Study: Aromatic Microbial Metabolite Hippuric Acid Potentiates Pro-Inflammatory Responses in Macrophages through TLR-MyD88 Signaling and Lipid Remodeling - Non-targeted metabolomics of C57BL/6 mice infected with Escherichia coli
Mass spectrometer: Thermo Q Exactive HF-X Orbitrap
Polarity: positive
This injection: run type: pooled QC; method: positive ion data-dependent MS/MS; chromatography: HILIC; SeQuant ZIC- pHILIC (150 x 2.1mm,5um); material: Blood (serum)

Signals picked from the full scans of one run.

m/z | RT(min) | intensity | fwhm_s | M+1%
299.2588 | 1.30 | 1.3e6 | 6 | -
362.2697 | 1.30 | 1.3e6 | 6 | 20
105.0703 | 1.30 | 1.3e6 | 7 | -
627.5360 | 1.30 | 1.3e6 | 8 | 50
131.0860 | 1.30 | 1.0e6 | 5 | -
346.1690 | 1.30 | 9.1e5 | 6 | 19
133.1016 | 1.30 | 8.7e5 | 6 | -
346.2747 | 1.30 | 8.6e5 | 5 | 22
161.1330 | 1.30 | 8.3e5 | 6 | -
118.0655 | 1.30 | 8.2e5 | 31 | -
331.2636 | 1.30 | 7.8e5 | 5 | -
392.3166 | 1.30 | 7.4e5 | 6 | 20
309.2220 | 1.30 | 7.1e5 | 5 | -
117.0703 | 1.30 | 7.1e5 | 6 | -
247.1699 | 1.30 | 7.0e5 | 8 | -
81.0702 | 1.30 | 6.2e5 | 8 | -
283.2062 | 1.30 | 6.2e5 | 5 | -
554.3084 | 1.30 | 5.9e5 | 7 | 36
344.2591 | 1.30 | 5.8e5 | 5 | -
161.0966 | 1.30 | 5.8e5 | 27 | -
163.1486 | 1.30 | 5.7e5 | 7 | -
368.3166 | 1.30 | 5.6e5 | 5 | -
261.1856 | 1.30 | 5.5e5 | 5 | -
584.2643 | 1.30 | 5.5e5 | 8 | -
145.1016 | 1.30 | 5.1e5 | 7 | -
175.1487 | 1.30 | 4.6e5 | 7 | -
137.1329 | 1.30 | 4.4e5 | 7 | -
147.1173 | 1.30 | 4.4e5 | 7 | -
129.0703 | 1.30 | 4.2e5 | 4 | -
233.1543 | 1.30 | 4.1e5 | 5 | -
469.0792 | 1.30 | 4.0e5 | 6 | -
201.1643 | 1.30 | 3.9e5 | 5 | -
599.5046 | 1.30 | 3.8e5 | 6 | -
75.8075 | 1.30 | 3.7e5 | 5 | -
201.1280 | 1.30 | 3.6e5 | 5 | -
173.1330 | 1.30 | 3.4e5 | 10 | -
393.1916 | 1.30 | 3.3e5 | 6 | -
213.1643 | 1.30 | 3.2e5 | 4 | -
480.3694 | 1.30 | 3.2e5 | 5 | -
187.1123 | 1.30 | 3.1e5 | 5 | -
293.1916 | 1.31 | 4.1e6 | 6 | 30
279.2325 | 1.31 | 4.1e6 | 7 | 18
364.2854 | 1.31 | 3.1e6 | 5 | 22
305.2480 | 1.31 | 2.3e6 | 6 | 21
229.0118 | 1.31 | 2.3e6 | 6 | -
416.2288 | 1.31 | 2.2e6 | 5 | 21
239.1647 | 1.31 | 1.6e6 | 7 | 16
316.2853 | 1.31 | 1.5e6 | 5 | 18
344.3166 | 1.31 | 1.2e6 | 6 | 23
221.1542 | 1.31 | 1.1e6 | 9 | -
271.2274 | 1.31 | 1.0e6 | 6 | -
272.2226 | 1.31 | 9.9e5 | 5 | -
277.2169 | 1.31 | 9.1e5 | 8 | 17
343.2250 | 1.31 | 8.4e5 | 5 | -
342.3009 | 1.31 | 8.4e5 | 5 | -
281.2481 | 1.31 | 8.2e5 | 6 | -
297.2431 | 1.31 | 8.1e5 | 7 | -
193.1230 | 1.31 | 8.0e5 | 7 | -
237.1855 | 1.31 | 7.6e5 | 6 | -
179.1072 | 1.31 | 7.4e5 | 6 | -
319.2275 | 1.31 | 7.1e5 | 7 | -
295.2275 | 1.31 | 6.9e5 | 6 | -
135.1172 | 1.31 | 6.0e5 | 7 | -
219.1386 | 1.31 | 5.9e5 | 6 | -
585.3758 | 1.31 | 5.8e5 | 6 | 41
93.0702 | 1.31 | 5.6e5 | 8 | -
253.2168 | 1.31 | 5.6e5 | 9 | -
205.1229 | 1.31 | 5.6e5 | 31 | -
288.2540 | 1.31 | 5.5e5 | 6 | -
267.2113 | 1.31 | 5.5e5 | 6 | -
251.2011 | 1.31 | 5.4e5 | 11 | -
207.1386 | 1.31 | 5.1e5 | 6 | -
75.8068 | 1.31 | 5.1e5 | 6 | -
348.2904 | 1.31 | 5.0e5 | 5 | -
354.2646 | 1.31 | 4.9e5 | 7 | -
582.3398 | 1.31 | 4.8e5 | 7 | -
147.0809 | 1.31 | 4.7e5 | 16 | -
191.1073 | 1.31 | 4.5e5 | 8 | -
235.1699 | 1.31 | 4.5e5 | 5 | -
340.2854 | 1.31 | 4.5e5 | 4 | -
440.1181 | 1.31 | 4.4e5 | 4 | -
408.3116 | 1.31 | 4.3e5 | 7 | -
159.1173 | 1.31 | 4.3e5 | 7 | -
321.2432 | 1.31 | 4.2e5 | 5 | -
410.3274 | 1.31 | 4.2e5 | 5 | -
336.2540 | 1.31 | 4.2e5 | 6 | -
379.2122 | 1.31 | 4.1e5 | 9 | -
379.1759 | 1.31 | 3.6e5 | 4 | -
317.2118 | 1.31 | 3.3e5 | 6 | -
315.2325 | 1.31 | 3.1e5 | 6 | -
314.2696 | 1.31 | 3.0e5 | 5 | -
318.2434 | 1.31 | 3.0e5 | 5 | -
382.2960 | 1.33 | 9.0e5 | 6 | -
275.1692 | 1.33 | 8.0e5 | 7 | 26
249.1856 | 1.33 | 6.7e5 | 8 | -
263.2012 | 1.33 | 6.4e5 | 6 | -
395.0602 | 1.33 | 5.7e5 | 6 | -
281.1754 | 1.33 | 4.7e5 | 25 | -
267.1961 | 1.33 | 4.2e5 | 7 | -
269.2116 | 1.33 | 4.0e5 | 9 | -
